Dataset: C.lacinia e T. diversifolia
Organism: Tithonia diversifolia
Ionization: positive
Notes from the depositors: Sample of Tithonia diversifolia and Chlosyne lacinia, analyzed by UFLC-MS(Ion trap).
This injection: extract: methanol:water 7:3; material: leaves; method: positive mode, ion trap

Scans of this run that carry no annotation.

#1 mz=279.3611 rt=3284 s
219.1192	999
205.1599	464
201.1652	229
149.1232	755

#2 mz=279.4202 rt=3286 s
261.2428	89
219.1330	873
215.1559	40
207.1415	73
205.1234	330
201.1783	244
191.2280	43
163.0905	63
149.1272	999

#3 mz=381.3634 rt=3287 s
363.2422	47
293.1961	180
275.2019	367
261.1555	798
247.2238	74
245.1980	43
243.1692	999
233.2652	75
225.1761	206
221.1794	54
217.1706	79
215.1687	858
205.1893	130
201.1475	143
200.1794	45
199.1473	216
197.1381	323
195.1795	61
187.1549	236
179.0652	98
177.1484	45
173.2238	110
169.1742	195
163.1698	40
159.1420	63
149.1736	45
147.1220	51

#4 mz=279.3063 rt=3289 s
261.1877	60
256.0855	41
219.1184	999
205.1557	463
201.1403	124
191.0827	90
187.1796	43
177.1480	57
149.1108	830

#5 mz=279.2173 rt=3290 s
261.2310	40
233.2132	68
219.1688	485
215.1967	54
205.1066	331
201.1764	72
152.1792	48
149.1079	999

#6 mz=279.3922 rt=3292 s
261.1584	43
243.1484	51
219.1409	953
205.1131	455
201.1414	61
149.1087	999

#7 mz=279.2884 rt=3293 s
261.3250	51
233.2116	77
225.1171	46
223.2271	72
219.1227	670
205.1592	401
201.2294	87
167.1457	46
149.1002	999

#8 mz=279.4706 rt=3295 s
244.2109	49
219.1153	999
205.1963	519
201.0742	94
149.1477	662

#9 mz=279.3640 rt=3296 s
247.2108	59
243.1962	88
219.1107	619
205.1306	792
201.1549	174
149.1200	999

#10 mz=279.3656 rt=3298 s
219.1581	999
215.1269	114
205.1362	410
201.0131	47
149.1066	534

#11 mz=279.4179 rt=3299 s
261.2579	57
219.1419	820
205.1200	549
201.0542	78
149.0817	999

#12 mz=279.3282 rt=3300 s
219.1459	999
205.1505	345
201.1032	253
191.1795	43
149.1254	701
